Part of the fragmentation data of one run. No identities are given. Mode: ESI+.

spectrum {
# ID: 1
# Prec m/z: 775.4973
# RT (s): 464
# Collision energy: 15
> 207.1095 70
> 339.2300 55
> 389.3284 100
> 398.4272 66
> 399.2454 83
> 438.6770 72
> 516.0076 77
> 646.5679 62
> 690.2606 60
> 707.0669 85
}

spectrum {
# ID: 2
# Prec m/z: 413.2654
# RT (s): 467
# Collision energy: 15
> 111.0429 60
> 146.1077 43
> 268.0681 45
> 269.0891 57
> 301.0684 51
> 301.1447 100
> 306.8536 51
> 310.1696 51
> 314.9820 51
> 383.2706 45
}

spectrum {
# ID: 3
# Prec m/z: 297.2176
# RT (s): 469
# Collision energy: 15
> 116.8476 68
> 134.0468 100
> 142.1662 91
> 157.0888 68
> 182.8288 91
> 227.1582 89
> 254.7235 77
> 267.1529 75
> 292.0673 83
> 293.1194 70
}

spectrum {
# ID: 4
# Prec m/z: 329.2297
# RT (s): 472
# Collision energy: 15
> 109.0658 65
> 118.0641 73
> 133.8920 73
> 135.9819 65
> 156.0901 73
> 171.0799 76
> 173.1314 100
> 181.0990 96
> 203.1059 73
> 219.1195 73
}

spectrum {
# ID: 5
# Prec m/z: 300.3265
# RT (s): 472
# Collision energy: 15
> 117.0707 29
> 131.0853 29
> 135.0795 47
> 171.1155 33
> 241.2008 52
> 243.1647 33
> 244.2674 28
> 264.2752 26
> 275.1724 54
> 300.3260 100
}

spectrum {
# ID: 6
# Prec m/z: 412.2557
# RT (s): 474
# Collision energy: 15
> 151.0733 15
> 217.8340 10
> 218.9198 9
> 241.1352 10
> 269.7938 9
> 288.1747 10
> 289.8389 12
> 302.2204 12
> 361.9137 10
> 412.2541 100
}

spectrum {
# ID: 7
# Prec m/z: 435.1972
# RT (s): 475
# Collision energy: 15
> 138.0335 41
> 180.0989 34
> 197.0846 88
> 206.2028 73
> 209.0607 100
> 238.8164 66
> 246.1241 39
> 252.1279 37
> 393.2039 59
> 419.3363 37
}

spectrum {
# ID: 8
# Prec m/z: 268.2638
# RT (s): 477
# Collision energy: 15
> 111.9391 82
> 113.0457 71
> 121.0606 100
> 153.0927 61
> 154.9153 66
> 198.0145 61
> 205.8802 62
> 219.2077 61
> 225.2868 66
> 246.8733 64
}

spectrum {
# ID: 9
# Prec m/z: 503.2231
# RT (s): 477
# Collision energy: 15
> 227.1017 9
> 283.1496 11
> 301.1187 11
> 316.0407 11
> 327.1899 100
> 328.1988 19
> 371.8955 14
> 383.9906 11
> 393.8694 10
> 421.9502 15
}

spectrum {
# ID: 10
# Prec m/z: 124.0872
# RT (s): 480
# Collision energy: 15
> 123.0919 77
> 124.0847 100
}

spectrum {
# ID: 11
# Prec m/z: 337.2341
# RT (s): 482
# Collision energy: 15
> 141.0047 24
> 172.0634 18
> 210.1196 17
> 216.0879 18
> 239.1498 16
> 242.1940 15
> 294.8937 16
> 297.8132 17
> 322.3661 16
> 337.2343 100
}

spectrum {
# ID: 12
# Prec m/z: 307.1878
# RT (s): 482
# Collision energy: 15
> 100.9223 38
> 131.0875 43
> 153.1405 59
> 159.1216 39
> 162.1757 36
> 164.0843 100
> 186.0798 41
> 209.8743 86
> 221.9112 46
> 227.8862 55
}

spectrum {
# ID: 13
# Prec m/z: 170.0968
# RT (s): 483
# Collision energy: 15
> 106.0534 54
> 114.0335 64
> 118.0660 62
> 132.0809 41
> 144.0779 45
> 144.0834 28
> 152.0619 100
> 154.0537 59
> 170.0955 42
> 170.1003 99
}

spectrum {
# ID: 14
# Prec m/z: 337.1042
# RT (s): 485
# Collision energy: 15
> 106.9567 60
> 127.0324 97
> 214.8835 58
> 239.0963 65
> 243.0393 100
> 257.1902 83
> 319.1792 78
> 324.0554 63
> 326.2940 68
> 337.1036 77
}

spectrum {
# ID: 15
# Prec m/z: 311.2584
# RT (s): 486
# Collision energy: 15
> 130.0138 75
> 131.0590 63
> 149.0312 59
> 160.1131 63
> 195.1189 55
> 214.1569 51
> 262.2053 100
> 270.9790 45
> 283.7035 51
> 297.9679 61
}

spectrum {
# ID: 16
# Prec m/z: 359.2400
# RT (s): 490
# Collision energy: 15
> 188.1204 1
> 202.1260 1
> 220.0432 1
> 274.8304 1
> 290.0945 1
> 291.1742 1
> 319.2960 1
> 320.7301 1
> 359.2398 100
}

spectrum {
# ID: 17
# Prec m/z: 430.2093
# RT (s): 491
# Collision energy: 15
> 118.9627 56
> 167.0757 100
> 308.1134 56
> 308.1411 62
> 321.1938 79
> 350.2382 62
> 358.1113 90
> 391.1938 72
> 398.2851 62
> 398.3223 56
}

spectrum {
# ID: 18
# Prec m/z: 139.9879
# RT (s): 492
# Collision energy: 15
> 115.0523 100
}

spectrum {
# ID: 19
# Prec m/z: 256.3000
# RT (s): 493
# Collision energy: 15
> 115.9620 27
> 118.1460 22
> 132.8276 37
> 133.9410 22
> 157.0581 37
> 171.1947 35
> 188.0814 21
> 190.8714 27
> 203.9793 27
> 256.2961 100
}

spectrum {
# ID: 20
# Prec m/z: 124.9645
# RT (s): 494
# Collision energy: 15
> 107.0640 95
> 109.8116 100
> 120.9539 95
}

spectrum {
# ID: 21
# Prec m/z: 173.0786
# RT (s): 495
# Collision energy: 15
> 115.0187 83
> 150.9931 79
> 160.1155 100
}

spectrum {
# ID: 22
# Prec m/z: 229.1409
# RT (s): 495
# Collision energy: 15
> 124.0894 40
> 132.9066 100
> 153.9440 29
> 157.0661 31
> 173.0840 26
> 188.0790 26
> 202.1881 40
> 211.1102 38
}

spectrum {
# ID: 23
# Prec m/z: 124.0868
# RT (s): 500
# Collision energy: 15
> 124.0846 100
}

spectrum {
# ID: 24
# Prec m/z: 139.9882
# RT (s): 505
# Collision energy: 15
> 100.9570 100
> 105.0274 30
> 114.0197 32
> 115.0541 40
> 116.9736 38
}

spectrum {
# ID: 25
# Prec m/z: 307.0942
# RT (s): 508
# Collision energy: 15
> 154.1084 58
> 166.0829 100
> 179.1090 38
> 185.1323 31
> 195.0946 31
> 200.1440 61
> 208.1244 30
> 227.8829 47
> 234.1009 77
> 265.2654 44
}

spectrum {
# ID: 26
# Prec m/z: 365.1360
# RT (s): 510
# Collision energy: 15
> 136.1374 27
> 229.7481 47
> 291.2049 30
> 314.2872 36
> 321.8561 35
> 327.1546 40
> 349.8875 30
> 356.9694 33
> 362.4020 35
> 365.1380 100
}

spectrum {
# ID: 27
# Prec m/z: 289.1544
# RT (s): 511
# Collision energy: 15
> 115.9594 72
> 121.9129 83
> 125.0734 72
> 128.0649 75
> 133.0592 72
> 144.0785 75
> 146.0970 86
> 151.1250 72
> 247.0283 72
> 249.0470 100
}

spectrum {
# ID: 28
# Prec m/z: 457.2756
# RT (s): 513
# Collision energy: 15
> 195.1907 1
> 209.8481 2
> 213.2060 2
> 267.7322 1
> 293.1587 2
> 333.1196 2
> 343.7578 2
> 368.7956 2
> 381.2931 2
> 457.2753 100
}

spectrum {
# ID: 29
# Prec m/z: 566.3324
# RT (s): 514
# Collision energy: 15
> 105.0717 3
> 268.8740 2
> 287.1538 3
> 433.3817 3
> 466.3053 3
> 493.8572 4
> 507.2713 3
> 524.5698 2
> 540.4066 5
> 566.3334 100
}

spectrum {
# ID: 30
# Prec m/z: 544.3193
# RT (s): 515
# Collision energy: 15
> 122.0687 11
> 168.8966 7
> 217.1225 10
> 229.0656 10
> 273.1266 6
> 297.1503 7
> 323.8707 8
> 370.0920 6
> 502.3960 10
> 544.3165 100
}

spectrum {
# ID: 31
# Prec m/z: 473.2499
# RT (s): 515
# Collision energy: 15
> 133.0844 59
> 171.0313 41
> 171.0685 46
> 238.8463 43
> 257.0797 65
> 363.1707 52
> 407.1639 100
> 407.2000 59
> 407.2306 44
> 443.8253 48
}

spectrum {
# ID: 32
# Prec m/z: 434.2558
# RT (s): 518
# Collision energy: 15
> 177.8317 16
> 185.8242 21
> 202.1268 16
> 279.0311 21
> 344.3480 21
> 344.9705 16
> 346.8118 17
> 364.1444 20
> 370.6843 22
> 434.2559 100
}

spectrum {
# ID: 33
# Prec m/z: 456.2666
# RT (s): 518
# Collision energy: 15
> 123.1161 60
> 269.1304 74
> 277.0974 100
> 280.0447 65
> 288.1310 63
> 300.7549 86
> 315.2823 69
> 354.9503 67
> 365.1337 70
> 396.7056 81
}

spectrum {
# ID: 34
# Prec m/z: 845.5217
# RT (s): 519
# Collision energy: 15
> 348.2631 32
> 380.8443 31
> 401.1494 33
> 494.4066 33
> 536.7283 55
> 687.7830 39
> 688.4430 100
> 706.2999 45
> 719.7750 36
> 765.5496 37
}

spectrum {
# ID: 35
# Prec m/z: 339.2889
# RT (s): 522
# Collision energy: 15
> 121.0987 97
> 132.1005 100
> 169.0298 74
> 181.9257 71
> 249.0653 100
> 255.1210 84
> 262.0587 81
> 275.1757 71
> 297.0206 68
> 333.2831 68
}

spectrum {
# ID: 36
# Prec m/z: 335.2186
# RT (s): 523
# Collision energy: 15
> 107.0076 31
> 107.0857 100
> 118.8704 44
> 119.0516 24
> 205.9774 31
> 212.2025 21
> 248.1452 29
> 297.1341 60
> 335.2179 22
}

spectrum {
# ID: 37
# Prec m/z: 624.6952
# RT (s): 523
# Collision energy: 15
> 169.0148 6
> 342.9303 7
> 380.8230 6
> 492.2942 10
> 530.3763 8
> 549.0163 8
> 580.6622 6
> 591.9817 14
> 608.6457 7
> 624.6912 100
}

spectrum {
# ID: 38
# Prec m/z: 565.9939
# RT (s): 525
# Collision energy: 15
> 109.1015 2
> 268.2961 3
> 311.8845 2
> 351.1039 3
> 421.9421 2
> 457.6833 3
> 510.6009 2
> 546.8178 3
> 552.2071 3
> 565.9957 100
}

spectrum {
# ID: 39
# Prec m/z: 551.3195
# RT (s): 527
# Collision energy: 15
> 184.8922 6
> 213.0772 3
> 247.1073 4
> 247.2072 3
> 288.8674 3
> 356.7394 3
> 388.1178 3
> 418.3344 5
> 513.1167 3
> 551.3176 100
}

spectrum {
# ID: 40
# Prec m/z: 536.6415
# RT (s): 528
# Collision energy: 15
> 199.0922 20
> 271.9859 20
> 304.9522 19
> 305.1828 20
> 322.3622 20
> 325.3989 34
> 347.1714 20
> 506.7949 19
> 536.6348 54
> 536.6445 100
}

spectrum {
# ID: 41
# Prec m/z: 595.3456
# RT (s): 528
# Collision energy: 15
> 154.9707 13
> 209.0385 16
> 232.9839 10
> 236.0744 13
> 260.8615 10
> 285.8912 19
> 346.8407 10
> 356.0464 11
> 522.2468 11
> 595.3501 100
}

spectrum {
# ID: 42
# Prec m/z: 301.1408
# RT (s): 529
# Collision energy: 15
> 142.0499 34
> 145.8811 37
> 185.9032 32
> 185.9104 35
> 194.1212 25
> 196.1122 30
> 227.0842 24
> 228.2372 24
> 275.8654 24
> 301.1391 100
}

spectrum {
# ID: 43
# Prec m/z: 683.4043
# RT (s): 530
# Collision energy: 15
> 150.0090 3
> 338.2090 2
> 385.1705 2
> 484.2190 2
> 540.6384 2
> 578.9307 2
> 639.3754 2
> 640.8535 2
> 649.1697 2
> 683.4039 100
}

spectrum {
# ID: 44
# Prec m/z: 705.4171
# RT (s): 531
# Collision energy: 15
> 367.4117 7
> 376.0202 4
> 424.0382 5
> 517.0754 5
> 582.2932 4
> 655.3549 4
> 662.8953 4
> 678.1711 6
> 701.9307 4
> 705.4196 100
}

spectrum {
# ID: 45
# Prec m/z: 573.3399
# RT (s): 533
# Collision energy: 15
> 163.0150 3
> 219.1831 3
> 261.2118 3
> 271.1512 3
> 328.7036 3
> 336.3129 3
> 457.2684 3
> 458.7189 3
> 571.6358 4
> 573.3398 100
}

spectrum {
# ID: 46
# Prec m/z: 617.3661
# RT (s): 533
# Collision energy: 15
> 261.0804 7
> 400.7684 7
> 467.7826 6
> 482.1765 6
> 491.1731 11
> 519.1541 15
> 565.0701 8
> 574.8089 6
> 580.9151 7
> 617.3675 100
}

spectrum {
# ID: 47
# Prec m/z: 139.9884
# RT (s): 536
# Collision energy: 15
> 112.0624 100
}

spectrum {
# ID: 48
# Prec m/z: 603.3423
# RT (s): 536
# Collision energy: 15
> 184.8858 17
> 347.1732 18
> 347.1822 24
> 480.2632 33
> 490.2159 19
> 563.4019 21
> 573.8410 43
> 585.0671 100
> 595.3791 22
> 603.3478 33
}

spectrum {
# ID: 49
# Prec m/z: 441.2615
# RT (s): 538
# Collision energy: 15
> 143.0728 15
> 153.0878 8
> 176.9787 7
> 216.9902 7
> 277.0093 17
> 336.0273 7
> 363.2163 7
> 364.7007 8
> 419.2191 17
> 441.2596 100
}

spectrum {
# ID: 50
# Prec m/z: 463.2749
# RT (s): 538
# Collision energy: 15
> 105.8910 9
> 126.0223 9
> 220.0757 8
> 276.8219 7
> 292.7232 10
> 373.2534 14
> 377.2081 7
> 418.1211 9
> 447.3634 7
> 463.2768 100
}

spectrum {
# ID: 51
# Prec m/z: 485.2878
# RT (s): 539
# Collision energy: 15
> 202.0968 15
> 280.9628 12
> 301.1604 14
> 317.1069 14
> 423.0761 22
> 443.2586 14
> 451.2518 15
> 451.8160 13
> 479.8159 15
> 485.2890 100
}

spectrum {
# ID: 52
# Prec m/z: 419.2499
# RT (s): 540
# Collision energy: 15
> 142.9369 42
> 149.0205 60
> 163.0549 49
> 186.1253 93
> 194.9602 100
> 241.9128 65
> 245.0749 53
> 274.2618 51
> 298.2546 58
> 321.1404 40
}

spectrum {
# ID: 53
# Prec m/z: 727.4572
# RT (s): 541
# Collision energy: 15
> 297.0524 1
> 375.3279 1
> 501.0057 1
> 518.8558 1
> 630.8536 1
> 641.3434 2
> 642.3595 1
> 671.2510 1
> 676.4565 2
> 727.4584 100
}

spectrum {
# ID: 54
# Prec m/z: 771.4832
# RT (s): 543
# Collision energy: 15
> 282.0493 2
> 332.1740 2
> 343.9474 2
> 604.4847 2
> 669.3978 3
> 677.6257 4
> 713.5524 3
> 747.9552 2
> 769.5168 2
> 771.4848 100
}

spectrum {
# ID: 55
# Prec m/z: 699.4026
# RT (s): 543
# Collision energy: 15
> 184.8920 11
> 229.0101 11
> 362.7625 13
> 385.1711 12
> 413.6515 11
> 507.2790 14
> 544.5934 31
> 561.3541 12
> 666.9191 21
> 699.4048 100
}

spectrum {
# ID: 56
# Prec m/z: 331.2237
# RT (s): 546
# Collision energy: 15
> 116.8398 63
> 117.0689 86
> 148.8818 74
> 181.8710 81
> 181.9662 67
> 251.9274 93
> 268.3286 65
> 271.0140 100
> 285.9190 70
> 331.2209 85
}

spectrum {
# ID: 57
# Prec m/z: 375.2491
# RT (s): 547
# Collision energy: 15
> 183.9672 9
> 184.1001 8
> 211.0811 8
> 243.1611 8
> 246.1405 9
> 269.7440 8
> 299.8086 10
> 339.9956 9
> 349.2144 8
> 375.2488 100
}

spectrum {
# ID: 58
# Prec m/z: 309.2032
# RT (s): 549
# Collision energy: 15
> 118.1044 52
> 118.1258 41
> 136.0491 43
> 183.1376 53
> 215.8228 51
> 241.0470 60
> 247.2665 62
> 269.0503 54
> 280.8425 40
> 309.2076 100
}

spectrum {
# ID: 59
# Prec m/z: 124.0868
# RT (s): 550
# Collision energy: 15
> 101.4589 18
> 124.0871 100
}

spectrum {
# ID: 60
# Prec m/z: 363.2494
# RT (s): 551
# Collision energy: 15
> 184.8876 62
> 185.8850 57
> 195.1066 100
> 220.1405 94
> 259.0983 47
> 275.1086 60
> 295.1336 66
> 297.1080 60
> 304.8544 55
> 363.2443 47
}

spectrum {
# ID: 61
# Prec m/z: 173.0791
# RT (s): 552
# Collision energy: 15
> 117.0562 52
> 131.0871 56
> 144.0806 74
> 146.0936 59
> 149.1073 100
> 150.1032 68
> 155.0770 68
> 158.0723 65
> 170.0951 49
> 173.0812 79
}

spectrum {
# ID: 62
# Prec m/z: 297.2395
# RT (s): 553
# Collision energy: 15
> 102.1275 15
> 104.1279 14
> 106.0196 18
> 108.9909 18
> 170.0301 20
> 190.0057 19
> 190.1795 15
> 279.0273 25
> 290.1264 15
> 297.2381 100
}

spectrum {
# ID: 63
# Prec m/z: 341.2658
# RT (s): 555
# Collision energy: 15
> 164.9317 6
> 213.1525 3
> 216.8731 3
> 227.1058 3
> 244.2025 4
> 257.1406 6
> 263.2402 4
> 278.1105 6
> 287.1464 3
> 341.2668 100
}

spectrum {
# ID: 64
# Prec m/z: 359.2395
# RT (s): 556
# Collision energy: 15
> 156.1478 7
> 161.0185 4
> 173.0551 7
> 292.0450 6
> 306.2545 4
> 308.2638 5
> 317.1868 9
> 317.2055 6
> 351.6760 7
> 359.2408 100
}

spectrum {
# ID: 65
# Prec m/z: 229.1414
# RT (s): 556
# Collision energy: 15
> 100.9568 83
> 108.0232 67
> 111.0794 50
> 125.0725 38
> 133.1030 48
> 144.0600 43
> 153.0698 73
> 184.8899 100
> 188.1264 43
> 202.1725 73
}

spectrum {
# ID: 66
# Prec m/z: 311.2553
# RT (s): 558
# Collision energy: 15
> 106.0646 32
> 153.8412 31
> 212.1171 33
> 240.9599 42
> 244.9436 31
> 250.9908 41
> 267.2702 31
> 279.7827 33
> 307.2539 52
> 311.2554 100
}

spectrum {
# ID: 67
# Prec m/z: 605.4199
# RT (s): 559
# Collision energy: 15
> 130.9812 19
> 135.0029 23
> 182.0549 19
> 200.8637 16
> 282.2755 19
> 299.1195 20
> 587.8900 20
> 603.2812 22
> 605.4153 34
> 605.4247 100
}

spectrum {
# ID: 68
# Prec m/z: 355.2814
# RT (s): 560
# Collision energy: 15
> 161.9647 9
> 173.0786 10
> 202.1551 12
> 219.1461 10
> 219.9136 9
> 230.1403 10
> 276.1507 7
> 286.7761 8
> 311.2332 9
> 355.2807 100
}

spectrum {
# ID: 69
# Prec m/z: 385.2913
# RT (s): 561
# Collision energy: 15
> 112.0771 1
> 184.8917 1
> 223.9933 1
> 292.0961 1
> 301.3582 1
> 312.0442 1
> 330.8744 1
> 340.3221 1
> 343.1274 1
> 385.2908 100
}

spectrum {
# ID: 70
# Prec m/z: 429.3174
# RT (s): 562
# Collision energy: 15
> 237.9979 1
> 246.7229 1
> 280.0158 1
> 311.2945 3
> 311.3011 3
> 362.7415 1
> 368.8498 1
> 380.0893 1
> 402.1530 1
> 429.3168 100
}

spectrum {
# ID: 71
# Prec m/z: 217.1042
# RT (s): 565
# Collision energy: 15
> 110.0846 47
> 129.0644 25
> 131.0610 32
> 133.1044 100
> 134.0948 44
> 144.0827 25
> 159.0941 47
> 170.0822 27
> 179.1560 32
> 217.1003 41
}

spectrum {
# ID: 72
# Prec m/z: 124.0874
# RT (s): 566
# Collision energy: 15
> 100.9140 12
> 102.9276 15
> 104.9523 16
> 105.0224 14
> 105.0305 12
> 105.8708 15
> 110.9784 12
> 112.1489 15
> 124.0869 100
}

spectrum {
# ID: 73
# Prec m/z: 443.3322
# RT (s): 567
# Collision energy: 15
> 184.8863 4
> 184.8921 7
> 207.7765 5
> 222.7720 6
> 253.7720 5
> 279.1684 6
> 341.0160 5
> 423.7534 4
> 437.5120 4
> 443.3328 100
}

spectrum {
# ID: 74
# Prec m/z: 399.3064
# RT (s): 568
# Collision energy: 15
> 159.1024 7
> 175.1129 5
> 283.2642 12
> 304.2681 7
> 311.2912 6
> 315.8065 5
> 348.2335 9
> 364.8176 5
> 396.2577 7
> 399.3077 100
}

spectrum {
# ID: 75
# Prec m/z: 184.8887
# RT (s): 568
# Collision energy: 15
> 118.0665 71
> 145.0918 27
> 157.0746 100
> 171.1000 44
}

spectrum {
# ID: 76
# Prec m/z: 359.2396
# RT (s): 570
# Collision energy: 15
> 117.0680 7
> 130.0786 7
> 133.0897 8
> 135.0043 7
> 184.8927 8
> 226.2137 9
> 290.3401 7
> 350.9011 9
> 359.2347 45
> 359.2437 100
}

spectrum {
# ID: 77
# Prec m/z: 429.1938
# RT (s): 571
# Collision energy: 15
> 257.2304 13
> 267.0922 12
> 299.1949 12
> 301.8853 13
> 311.2972 100
> 312.3006 63
> 331.1833 12
> 352.1545 12
> 395.2449 12
> 426.8183 11
}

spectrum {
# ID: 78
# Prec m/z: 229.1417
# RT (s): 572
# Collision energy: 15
> 100.9575 64
> 111.0628 45
> 114.0538 42
> 124.0865 43
> 127.0552 49
> 144.0820 100
> 173.0959 60
> 176.1064 45
> 198.1011 79
> 221.7950 43
}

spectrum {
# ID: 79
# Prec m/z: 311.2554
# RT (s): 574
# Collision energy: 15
> 105.1012 6
> 118.8682 13
> 214.8341 9
> 229.1245 10
> 248.8521 7
> 267.2779 9
> 276.1292 11
> 298.1228 9
> 300.7782 11
> 311.2553 100
}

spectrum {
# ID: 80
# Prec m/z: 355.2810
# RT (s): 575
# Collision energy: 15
> 184.8860 6
> 226.2105 7
> 230.1374 6
> 244.9739 10
> 255.1664 7
> 266.1292 5
> 292.1592 12
> 297.1383 5
> 338.3474 5
> 355.2793 100
}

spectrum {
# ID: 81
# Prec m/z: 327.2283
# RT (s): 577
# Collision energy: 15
> 145.0876 58
> 155.0884 71
> 175.0130 100
> 197.1094 67
> 199.1132 75
> 202.8827 65
> 229.0826 65
> 283.1531 79
> 298.1263 48
> 308.0758 71
}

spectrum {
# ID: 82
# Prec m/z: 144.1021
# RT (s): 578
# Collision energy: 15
> 104.0753 13
> 144.1031 100
}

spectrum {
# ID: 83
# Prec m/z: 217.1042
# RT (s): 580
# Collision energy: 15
> 115.0550 49
> 124.0772 98
> 135.0937 62
> 143.0725 100
> 144.0966 65
> 149.0686 55
> 149.1045 70
> 160.1018 77
> 163.0942 48
> 164.1466 52
}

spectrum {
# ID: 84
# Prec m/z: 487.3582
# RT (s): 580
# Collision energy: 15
> 125.0610 37
> 151.1094 27
> 159.0055 33
> 174.0521 39
> 216.8361 43
> 309.0836 33
> 384.7693 30
> 416.0442 31
> 430.1513 22
> 487.3561 100
}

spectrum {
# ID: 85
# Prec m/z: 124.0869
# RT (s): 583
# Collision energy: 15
> 123.0864 14
> 123.0909 34
> 124.0828 37
> 124.0862 100
> 124.0918 20
}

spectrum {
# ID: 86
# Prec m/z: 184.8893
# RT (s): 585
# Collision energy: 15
> 122.0938 69
> 139.9870 58
> 156.0647 81
> 156.0790 96
> 157.0853 100
}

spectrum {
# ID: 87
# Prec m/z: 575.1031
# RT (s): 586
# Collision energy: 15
> 142.1131 21
> 184.0202 24
> 233.2003 30
> 261.7794 22
> 317.0242 24
> 354.6658 38
> 401.9994 29
> 418.1440 22
> 542.6264 23
> 575.1008 100
}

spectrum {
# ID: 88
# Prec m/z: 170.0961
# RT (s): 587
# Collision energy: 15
> 105.0688 44
> 109.1091 48
> 117.0574 56
> 118.0649 51
> 141.0686 36
> 144.0808 47
> 152.0639 49
> 153.0656 44
> 168.0830 37
> 170.0989 100
}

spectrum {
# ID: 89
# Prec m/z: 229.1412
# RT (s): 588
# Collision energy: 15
> 120.0809 77
> 170.0008 52
> 172.0876 52
> 173.0723 48
> 190.1369 67
> 200.1081 54
> 208.0371 54
> 213.0903 56
> 214.1291 52
> 229.1401 100
}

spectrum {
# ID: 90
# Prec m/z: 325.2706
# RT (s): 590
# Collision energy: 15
> 126.9764 27
> 169.8685 24
> 206.0599 24
> 223.7971 29
> 241.7330 23
> 244.7799 23
> 246.0134 27
> 293.2604 24
> 295.1499 28
> 325.2694 100
}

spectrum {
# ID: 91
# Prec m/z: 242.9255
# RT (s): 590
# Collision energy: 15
> 117.0679 41
> 123.0885 54
> 124.0894 39
> 160.0851 65
> 163.0967 43
> 187.0856 63
> 189.0742 100
> 198.1221 67
> 202.0843 41
> 235.0911 41
}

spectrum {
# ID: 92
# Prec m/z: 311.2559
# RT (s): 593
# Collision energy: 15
> 113.0808 42
> 121.9204 40
> 132.0904 100
> 146.1028 33
> 179.0266 46
> 180.0827 40
> 184.8864 48
> 185.8889 41
> 219.1833 38
> 259.1830 33
}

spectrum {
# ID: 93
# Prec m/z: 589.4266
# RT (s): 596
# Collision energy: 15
> 177.0513 20
> 181.0217 22
> 184.8917 21
> 202.8667 23
> 318.7256 26
> 448.1387 23
> 498.5471 23
> 517.9262 26
> 557.5240 30
> 589.4261 100
}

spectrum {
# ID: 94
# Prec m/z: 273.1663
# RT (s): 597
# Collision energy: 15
> 107.0844 24
> 111.0780 24
> 149.0898 34
> 164.0741 24
> 174.0917 32
> 177.1219 33
> 180.0798 28
> 204.1444 25
> 232.1166 48
> 273.1687 100
}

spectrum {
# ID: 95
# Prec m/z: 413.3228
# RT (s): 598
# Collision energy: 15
> 123.9245 5
> 153.8343 5
> 171.0028 5
> 226.0981 6
> 297.2576 5
> 297.2741 5
> 336.8306 5
> 352.8522 5
> 368.9532 6
> 413.3241 100
}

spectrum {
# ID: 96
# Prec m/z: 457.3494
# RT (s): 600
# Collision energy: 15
> 128.9550 10
> 162.0908 8
> 184.8889 16
> 186.1930 7
> 186.9124 9
> 281.1191 7
> 301.1265 6
> 304.1565 6
> 430.3871 7
> 457.3456 100
}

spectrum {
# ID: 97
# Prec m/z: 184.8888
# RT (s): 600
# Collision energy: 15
> 117.0681 100
> 125.1073 46
> 156.0833 50
> 170.0951 41
> 172.8787 34
> 173.0954 39
}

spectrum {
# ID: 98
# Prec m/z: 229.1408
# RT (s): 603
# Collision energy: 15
> 121.0777 41
> 127.0531 100
> 144.1021 57
> 148.0612 84
> 148.0883 55
> 172.0874 41
> 175.1327 76
> 184.0848 55
> 214.0514 47
> 215.1087 57
}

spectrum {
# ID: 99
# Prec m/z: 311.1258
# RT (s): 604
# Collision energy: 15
> 123.0920 100
> 156.0759 33
> 159.1134 46
> 174.1350 54
> 199.1084 53
> 211.8063 51
> 213.1341 60
> 215.1848 42
> 278.1478 40
> 311.1274 84
}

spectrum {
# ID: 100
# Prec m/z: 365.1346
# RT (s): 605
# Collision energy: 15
> 150.0479 31
> 170.0610 60
> 184.8862 58
> 186.9106 31
> 187.1460 40
> 197.0960 64
> 238.0515 48
> 312.6592 100
> 345.7042 31
> 359.0198 29
}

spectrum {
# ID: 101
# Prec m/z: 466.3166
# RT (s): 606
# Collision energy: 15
> 111.9040 23
> 179.1866 23
> 357.9389 24
> 396.2010 21
> 396.8667 25
> 413.0288 23
> 440.3504 21
> 463.5341 22
> 464.4470 21
> 466.3129 100
}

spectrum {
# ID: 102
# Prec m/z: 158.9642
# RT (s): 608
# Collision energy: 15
> 131.0669 100
> 132.0829 78
> 142.0605 54
> 147.0817 56
> 157.0854 46
}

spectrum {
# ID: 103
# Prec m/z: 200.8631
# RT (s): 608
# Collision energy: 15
> 143.0729 58
> 145.0851 100
> 146.0704 88
> 147.0767 42
> 157.0909 77
> 158.0951 77
> 161.1045 62
> 162.1159 60
> 177.1008 48
> 182.0974 95
}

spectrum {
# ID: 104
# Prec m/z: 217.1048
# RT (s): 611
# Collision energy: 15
> 120.0823 100
> 121.0578 44
> 122.0728 62
> 134.0962 91
> 146.0688 44
> 147.0791 54
> 152.1450 50
> 157.0991 50
> 176.1240 97
> 194.1667 75
}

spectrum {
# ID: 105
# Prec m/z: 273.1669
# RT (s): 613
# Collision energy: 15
> 103.0546 41
> 148.0866 46
> 180.0827 53
> 186.1306 51
> 196.1168 80
> 203.0717 43
> 216.1116 59
> 225.1070 46
> 252.7529 34
> 273.1656 100
}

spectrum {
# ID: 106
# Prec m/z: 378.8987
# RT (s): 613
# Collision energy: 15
> 168.9854 36
> 170.9916 24
> 174.0110 54
> 176.1051 24
> 184.8915 83
> 266.1894 33
> 295.0026 100
> 319.2267 36
> 339.1514 37
> 355.2055 36
}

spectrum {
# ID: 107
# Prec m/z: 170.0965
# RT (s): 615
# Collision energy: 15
> 127.0553 56
> 128.0460 39
> 128.0619 52
> 130.0670 37
> 131.0579 65
> 131.0750 87
> 132.0854 67
> 133.0621 59
> 152.0589 100
> 170.0994 52
}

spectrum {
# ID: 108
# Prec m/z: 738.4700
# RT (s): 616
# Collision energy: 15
> 183.0786 50
> 379.8772 65
> 413.2547 59
> 448.9831 50
> 458.9534 52
> 585.7352 53
> 588.7848 91
> 695.4452 59
> 735.7522 48
> 738.4661 100
}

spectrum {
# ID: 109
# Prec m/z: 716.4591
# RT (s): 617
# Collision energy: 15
> 106.9511 34
> 174.9359 27
> 213.1123 28
> 226.9505 44
> 242.9238 36
> 351.1559 18
> 618.2479 32
> 620.9490 20
> 676.0841 32
> 716.4659 100
}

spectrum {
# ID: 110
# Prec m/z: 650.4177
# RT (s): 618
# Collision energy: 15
> 106.9777 2
> 152.8170 2
> 240.8839 3
> 280.2784 2
> 302.8599 2
> 362.8543 2
> 432.7028 2
> 447.6909 2
> 611.5897 2
> 650.4176 100
}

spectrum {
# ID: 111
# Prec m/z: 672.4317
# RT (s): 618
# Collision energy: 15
> 129.1496 8
> 132.8414 12
> 284.8532 12
> 336.1828 11
> 356.8979 8
> 364.8872 13
> 624.1686 12
> 628.8451 10
> 669.5589 9
> 672.4306 100
}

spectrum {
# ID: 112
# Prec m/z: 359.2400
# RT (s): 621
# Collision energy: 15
> 156.0368 4
> 185.1121 2
> 186.9160 3
> 224.1080 5
> 285.1603 3
> 314.2084 3
> 336.2807 2
> 345.3374 4
> 346.1601 3
> 359.2372 100
}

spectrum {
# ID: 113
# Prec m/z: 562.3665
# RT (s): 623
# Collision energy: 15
> 100.1150 3
> 146.9838 3
> 214.0078 4
> 232.8152 3
> 236.2275 3
> 348.9902 3
> 414.3643 3
> 480.8789 3
> 537.7039 4
> 562.3668 100
}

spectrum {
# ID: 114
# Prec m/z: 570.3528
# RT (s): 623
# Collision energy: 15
> 220.1015 45
> 250.0742 40
> 250.9616 51
> 284.7865 45
> 301.3471 39
> 426.3275 39
> 493.7668 48
> 537.3995 38
> 540.3490 100
> 570.3500 44
}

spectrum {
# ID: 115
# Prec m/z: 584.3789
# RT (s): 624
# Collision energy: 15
> 109.1015 58
> 205.0071 100
> 212.9017 69
> 225.8823 65
> 244.9227 62
> 325.1512 81
> 334.8490 62
> 512.9881 85
> 567.4586 62
> 584.3839 88
}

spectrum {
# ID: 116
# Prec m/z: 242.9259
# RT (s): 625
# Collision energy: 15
> 105.0681 56
> 124.0874 100
> 124.0923 42
> 131.0499 54
> 145.0795 48
> 147.1142 56
> 156.0817 43
> 157.1100 42
> 163.1248 52
> 226.1310 54
}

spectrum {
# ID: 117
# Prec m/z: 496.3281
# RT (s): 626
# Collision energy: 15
> 209.1301 9
> 270.7425 8
> 297.1460 7
> 328.2431 7
> 337.3974 8
> 374.7921 7
> 391.0105 7
> 391.1178 7
> 392.8152 7
> 496.3287 100
}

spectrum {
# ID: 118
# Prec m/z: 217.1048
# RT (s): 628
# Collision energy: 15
> 104.0486 48
> 105.0457 42
> 109.0125 100
> 115.0832 52
> 128.0628 79
> 144.0815 73
> 157.0836 67
> 160.0866 42
> 174.1033 73
> 199.0608 46
}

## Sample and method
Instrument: Waters SYNAPT G2-S
